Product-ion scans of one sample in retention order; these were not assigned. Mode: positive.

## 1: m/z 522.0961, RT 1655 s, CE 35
productMz: [345.1257,346.0925]
relInt: [999,596]

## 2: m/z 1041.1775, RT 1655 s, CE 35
productMz: [483.9944,848.9037,943.5237]
relInt: [999,611,372]

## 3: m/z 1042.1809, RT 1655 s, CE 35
productMz: [800.6318,900.0219,917.0411]
relInt: [280,999,219]

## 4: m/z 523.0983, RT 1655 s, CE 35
productMz: [345.0880,346.0843,347.0958]
relInt: [612,999,864]

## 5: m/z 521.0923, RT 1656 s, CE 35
productMz: [345.0746]
relInt: [999]

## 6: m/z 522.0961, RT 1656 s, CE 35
productMz: [345.1263,346.1060]
relInt: [999,683]

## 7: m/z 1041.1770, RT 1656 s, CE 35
productMz: [834.8743,865.4124]
relInt: [768,999]

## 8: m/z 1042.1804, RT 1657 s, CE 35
productMz: [1001.9960,1003.2673,1021.8241]
relInt: [539,731,999]

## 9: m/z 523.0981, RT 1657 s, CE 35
productMz: [345.1394,346.1679,347.1086]
relInt: [688,914,999]

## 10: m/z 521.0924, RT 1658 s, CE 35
productMz: [345.1117]
relInt: [999]

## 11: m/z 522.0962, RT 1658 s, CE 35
productMz: [345.0732,346.0338]
relInt: [999,628]

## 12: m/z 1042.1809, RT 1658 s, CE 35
productMz: [695.4676,865.6754]
relInt: [504,999]

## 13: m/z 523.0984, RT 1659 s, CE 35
productMz: [345.0515,346.0537,347.0470]
relInt: [502,566,999]

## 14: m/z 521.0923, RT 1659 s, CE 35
productMz: [345.0609]
relInt: [999]

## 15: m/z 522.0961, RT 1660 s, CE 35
productMz: [345.0567,346.0439]
relInt: [999,747]

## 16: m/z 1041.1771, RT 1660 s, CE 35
productMz: [783.6808,969.4966]
relInt: [999,545]

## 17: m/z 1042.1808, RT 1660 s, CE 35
productMz: [815.5863,862.2981]
relInt: [913,999]

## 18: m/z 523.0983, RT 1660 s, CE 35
productMz: [345.1234,346.1012,347.1239]
relInt: [496,491,999]

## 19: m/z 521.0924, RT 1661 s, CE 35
productMz: [345.0356]
relInt: [999]

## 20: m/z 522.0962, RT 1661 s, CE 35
productMz: [345.0513,346.0349]
relInt: [999,708]

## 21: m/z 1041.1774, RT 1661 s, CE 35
productMz: [477.3895]
relInt: [999]

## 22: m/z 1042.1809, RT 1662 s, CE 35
productMz: [619.7207,986.5420,996.2971]
relInt: [726,999,572]

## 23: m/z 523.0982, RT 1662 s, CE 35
productMz: [345.1705,346.0893,347.0522]
relInt: [581,999,525]

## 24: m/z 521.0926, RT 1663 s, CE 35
productMz: [345.0976]
relInt: [999]

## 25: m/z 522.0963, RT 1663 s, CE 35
productMz: [345.1021,346.0673]
relInt: [999,770]

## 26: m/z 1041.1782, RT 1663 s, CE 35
productMz: [890.0682]
relInt: [999]

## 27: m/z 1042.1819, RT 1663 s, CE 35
productMz: [493.7877,724.6190,776.5407,819.1733,965.6055,1020.6592,1021.6346,1023.3098]
relInt: [197,96,87,302,223,999,115,232]

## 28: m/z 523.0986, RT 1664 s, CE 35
productMz: [345.0900,346.0941,347.0969]
relInt: [540,999,489]

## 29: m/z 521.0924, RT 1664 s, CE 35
productMz: [345.0889]
relInt: [999]

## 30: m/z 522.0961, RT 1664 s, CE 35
productMz: [345.0726,346.0456]
relInt: [999,619]

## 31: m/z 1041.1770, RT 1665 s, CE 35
productMz: [878.8406,895.6194,968.4238]
relInt: [974,420,999]

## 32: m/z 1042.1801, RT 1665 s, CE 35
productMz: [860.8944,1024.5834]
relInt: [597,999]

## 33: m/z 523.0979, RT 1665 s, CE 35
productMz: [345.0885,346.0859,347.0831]
relInt: [650,999,959]

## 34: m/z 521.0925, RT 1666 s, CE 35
productMz: [345.0829]
relInt: [999]

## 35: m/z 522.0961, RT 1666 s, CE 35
productMz: [345.0634,346.0668]
relInt: [999,638]

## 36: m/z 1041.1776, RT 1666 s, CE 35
productMz: [362.2368,519.9473,832.9736,838.2319]
relInt: [603,263,999,390]

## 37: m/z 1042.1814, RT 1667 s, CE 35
productMz: [398.2939,705.2201,719.4542,756.3514,866.2686,879.0974,952.6780,972.8040,974.9907]
relInt: [237,149,279,999,106,155,411,212,169]

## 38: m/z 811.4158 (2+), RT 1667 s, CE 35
productMz: [308.2013,666.0826,666.9375,679.7606,680.5168,722.6301,723.5610,728.1131,736.5602,737.4130,788.1161,789.0341,793.4660,994.3596,1065.4467,1066.5042,1164.4900,1165.4261,1166.5020,1221.5344,1222.5265]
relInt: [31,228,41,396,394,183,34,61,999,142,164,37,107,46,75,62,184,128,51,114,72]

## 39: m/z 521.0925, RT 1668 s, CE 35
productMz: [345.0467]
relInt: [999]

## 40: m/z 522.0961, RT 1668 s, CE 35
productMz: [345.1355,346.1100]
relInt: [999,886]

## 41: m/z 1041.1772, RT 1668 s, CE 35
productMz: [314.7783,644.4251,726.3310,876.8420,954.7141]
relInt: [356,301,272,374,999]

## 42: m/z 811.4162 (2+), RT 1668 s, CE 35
productMz: [308.1973,456.2776,665.8425,666.5117,680.0549,680.9584,722.7031,727.2778,728.0483,736.2283,736.9396,737.9081,788.1257,788.9145,793.5578,994.4011,995.4145,1065.4224,1066.4755,1164.4697,1165.4192,1166.3979,1221.4783,1222.5261,1223.5537]
relInt: [48,37,177,204,991,163,268,39,77,602,999,37,215,70,104,53,33,120,83,223,224,61,124,103,44]

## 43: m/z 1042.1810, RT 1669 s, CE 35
productMz: [462.2930,547.4222,560.7058,789.1069,879.1310,1023.2695]
relInt: [241,999,680,624,741,467]

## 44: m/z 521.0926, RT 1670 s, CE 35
productMz: [345.0696]
relInt: [999]

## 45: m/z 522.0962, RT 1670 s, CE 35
productMz: [345.0831,346.0775]
relInt: [999,885]

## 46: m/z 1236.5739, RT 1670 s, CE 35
productMz: [1059.3542,1060.7904,1178.8768]
relInt: [999,504,464]

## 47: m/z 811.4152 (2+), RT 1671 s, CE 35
productMz: [666.0817,666.9990,679.7592,680.4858,722.6277,723.5448,727.3287,727.9567,736.5604,737.4285,788.0518,788.8602,792.9142,793.8372,994.4265,1065.3606,1066.4684,1164.4641,1165.4723,1166.4409,1221.4510,1222.4504]
relInt: [234,43,378,391,161,38,33,51,999,164,192,47,57,74,57,78,65,195,150,45,101,96]

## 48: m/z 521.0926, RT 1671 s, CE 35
productMz: [345.0989]
relInt: [999]

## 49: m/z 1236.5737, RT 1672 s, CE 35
productMz: [801.0073,1186.6086]
relInt: [999,122]

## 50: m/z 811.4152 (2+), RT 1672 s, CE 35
productMz: [666.1089,667.0098,679.7682,680.4904,722.6297,727.7368,736.5358,737.4451,788.0059,788.9602,793.1769,793.8288,994.3918,1065.3860,1066.4645,1164.4958,1165.4823,1166.4055,1221.5234,1222.5457]
relInt: [245,35,361,429,210,80,999,162,172,36,78,40,52,108,50,218,118,40,120,72]

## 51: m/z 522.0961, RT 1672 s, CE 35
productMz: [345.0914,346.0631]
relInt: [889,999]

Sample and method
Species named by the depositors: Spinacia oleracea
Instrument: LTQ-FT (Thermo Fisher Scientific)
Sample: cultivar: Wasesaradaakari; tissue: leaf; treatment: no film; organism: Spinacia oleracea
